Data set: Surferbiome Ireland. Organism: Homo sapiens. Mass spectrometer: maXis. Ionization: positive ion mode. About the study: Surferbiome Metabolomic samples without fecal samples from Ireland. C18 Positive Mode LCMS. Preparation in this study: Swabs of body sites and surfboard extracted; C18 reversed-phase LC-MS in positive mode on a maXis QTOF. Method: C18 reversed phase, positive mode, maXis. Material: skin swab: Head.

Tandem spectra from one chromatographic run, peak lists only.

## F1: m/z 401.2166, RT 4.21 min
m/z        Intensity
97.1014    356
111.0774   356
143.0988   290
157.0828   376
183.1024   409
189.1125   365
217.1359   495
227.1255   373
245.1400   270
285.1722   223
383.2205   284
387.2396   261
399.2327   306
401.2201   999

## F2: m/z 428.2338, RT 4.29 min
m/z        Intensity
89.0573    293
149.0607   803
150.0611   315
175.1144   500
181.0514   235
207.1045   309
239.1270   277
307.1170   270
393.2262   277
395.2505   301
395.2776   304
409.2610   246
413.1780   336
428.2317   999

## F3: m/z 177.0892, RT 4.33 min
m/z        Intensity
91.0531    496
113.9603   376
118.0826   471
121.1020   296
123.0457   216
130.1508   583
130.9981   208
167.9170   48
177.0866   999

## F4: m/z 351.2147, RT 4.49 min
m/z        Intensity
93.0710    125
99.0802    93
101.0570   106
109.0748   94
160.0770   94
167.0758   91
200.0871   103
278.2253   115
315.1166   94
317.1949   139
335.2234   115
342.7039   110
349.1975   160
351.2116   999

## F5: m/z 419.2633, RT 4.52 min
m/z        Intensity
125.0902   319
138.0620   251
155.1113   273
171.1095   388
203.1274   311
213.1131   262
231.1601   281
259.1535   317
383.2474   494
384.2185   322
385.2309   358
387.2421   369
401.2575   999
417.2570   450

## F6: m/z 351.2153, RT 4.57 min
m/z        Intensity
135.1164   173
174.1197   115
184.0734   115
192.1127   129
246.8399   130
278.2193   147
283.1882   119
306.2111   132
314.1758   122
315.2016   163
322.1570   132
333.2008   262
349.1946   160
351.2145   999

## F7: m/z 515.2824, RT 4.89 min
m/z        Intensity
143.1046   67
232.1458   65
267.1624   82
269.1355   999
270.1405   174
271.1415   78
307.1903   79
347.1785   70
461.3222   76
480.3443   79
496.3001   68
497.2738   82
513.2639   65
513.3049   77

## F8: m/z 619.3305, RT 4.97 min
m/z        Intensity
109.1054   452
153.0976   519
213.1116   495
227.1322   666
228.1288   585
245.1363   999
307.1808   828
311.2166   457
401.2209   580
427.2301   652
431.2258   547
555.3221   485
566.3675   504
617.3682   994

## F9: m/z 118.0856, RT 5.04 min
m/z        Intensity
102.1399   130
118.0860   999

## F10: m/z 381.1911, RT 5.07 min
m/z        Intensity
97.0987    52
105.0334   591
106.0375   60
114.1010   55
125.0960   67
149.0602   999
150.0634   140
165.0929   65
194.1648   61
197.1128   60
211.0931   65
215.1284   803
216.1324   141
259.1544   178

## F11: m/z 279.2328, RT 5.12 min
m/z        Intensity
95.0502    450
109.0978   761
120.0913   529
135.1245   510
147.1128   496
151.1094   450
151.1467   463
160.0746   801
163.0749   919
167.1036   854
179.0910   463
243.2123   549
261.2214   642
279.2289   999

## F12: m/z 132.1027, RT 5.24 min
m/z        Intensity
86.0965    934
87.0958    125
92.0632    142
114.0544   136
132.1039   999

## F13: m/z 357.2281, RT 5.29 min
m/z        Intensity
95.0840    271
105.0340   269
109.1008   351
125.0961   245
130.8775   173
149.0625   180
149.1075   165
163.0760   351
171.1001   262
227.1266   206
239.1519   256
279.1878   186
321.2473   178
357.2265   999

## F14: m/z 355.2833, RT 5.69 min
m/z        Intensity
84.0897    448
109.1005   830
111.0805   818
121.1000   448
125.0958   999
147.0752   707
165.1642   636
245.2285   688
246.2366   500
263.2345   746
299.2603   474
337.2198   435
339.2360   597
339.2629   811

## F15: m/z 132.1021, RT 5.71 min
m/z        Intensity
86.0955    859
87.0983    121
97.9919    97
113.9652   170
132.1000   999

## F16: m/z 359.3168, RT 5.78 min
m/z        Intensity
112.0860   999
113.0902   98
123.0763   88
149.0597   364
177.0887   152
225.1122   90
245.1366   98
279.1439   94
302.1950   92
322.3218   102
323.2484   121
325.2386   136
357.2604   116
359.3164   776

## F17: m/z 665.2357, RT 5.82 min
m/z        Intensity
109.1053   78
227.1330   96
241.1538   115
312.1309   77
337.1053   999
338.1082   158
339.1157   94
351.1206   897
352.1178   233
353.0796   161
353.1294   81
645.4150   88
663.3405   87
663.4251   208

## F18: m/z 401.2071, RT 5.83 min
m/z        Intensity
83.0611    165
85.0311    212
125.0581   288
132.1041   295
149.0611   311
149.1023   167
217.1373   167
249.1430   200
251.1866   174
271.0731   207
291.2635   217
345.1364   226
367.2832   177
401.2077   999

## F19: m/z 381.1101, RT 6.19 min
m/z        Intensity
89.0588    140
97.1007    112
101.0598   112
115.1139   130
122.0532   126
133.0857   108
185.0289   124
208.1378   110
247.1329   140
249.1181   110
280.0717   112
307.2652   130
363.2495   132
381.1118   999

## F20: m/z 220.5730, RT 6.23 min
m/z        Intensity
105.0320   999
105.0695   252
142.0705   256
151.0408   212
160.9878   234
163.0724   336
179.0058   190
192.1478   212
197.0075   212
207.1352   195
209.0652   327
215.0221   380
216.0288   300
218.0730   367

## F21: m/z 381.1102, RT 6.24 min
m/z        Intensity
133.0857   776
139.1055   447
173.1474   496
195.1225   915
197.0533   538
246.1463   475
251.1930   440
273.7668   517
333.2244   531
335.2231   461
363.3086   587
372.2302   552
379.2313   454
381.1158   999

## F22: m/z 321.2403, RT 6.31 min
m/z        Intensity
85.1045    62
120.0912   63
126.0940   57
207.1753   81
216.0523   62
225.1781   61
240.1579   56
264.2451   105
267.0692   57
277.1982   60
281.2484   217
282.2499   71
319.2263   89
321.2411   999

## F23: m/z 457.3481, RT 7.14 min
m/z        Intensity
107.0862   52
123.0796   48
137.1315   40
149.0952   62
159.1151   48
175.0911   40
189.1169   50
199.0984   54
199.1358   41
249.1871   41
423.3642   69
437.3400   45
455.3582   101
457.3511   999

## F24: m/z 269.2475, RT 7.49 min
m/z        Intensity
85.1007    848
97.0636    820
121.0969   999
135.1166   508
149.1319   882
153.1267   524
163.1489   804
177.1636   580
181.1594   664
233.2250   519
251.2370   865
252.2367   647
253.2417   614
269.2467   848

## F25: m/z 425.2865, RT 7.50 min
m/z        Intensity
152.9941   198
153.0973   154
162.9778   217
180.9892   452
181.9959   124
191.1094   124
205.2056   153
237.0594   146
269.1911   164
367.1887   137
407.3043   135
409.3453   137
423.2550   135
425.2861   999

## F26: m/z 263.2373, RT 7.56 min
m/z        Intensity
91.0530    765
95.0838    540
108.0882   648
135.1114   450
141.1244   441
144.1298   594
148.0920   540
163.9836   603
179.1838   594
181.1235   468
203.9775   522
204.1365   567
221.1810   468
245.2228   999

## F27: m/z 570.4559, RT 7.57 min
m/z        Intensity
133.0842   439
141.1291   186
151.0384   180
167.1063   178
177.8055   199
287.1383   209
293.2198   235
295.1566   207
511.2861   214
537.4296   191
553.4323   387
554.4393   369
567.4916   241
570.4559   999

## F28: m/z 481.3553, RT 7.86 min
m/z        Intensity
106.0417   63
125.0969   72
149.0594   97
177.1038   74
189.1139   93
227.1297   75
239.1455   76
250.0696   75
283.1746   97
383.3324   139
465.3830   187
466.3882   67
479.3440   157
481.3588   999

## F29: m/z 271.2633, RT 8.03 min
m/z        Intensity
99.0773    294
103.0781   421
107.0820   309
129.8492   314
135.1160   238
139.0680   294
217.2021   279
217.2343   294
218.1640   284
229.2200   203
233.0368   284
244.1668   259
254.1062   269
271.2657   999

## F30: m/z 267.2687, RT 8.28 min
m/z        Intensity
81.0682    902
83.0838    806
85.0714    462
85.1007    882
95.0846    999
96.0925    448
97.0994    565
98.1101    441
99.0258    413
99.1156    469
109.1219   427
111.1150   420
151.1483   489
267.2655   606
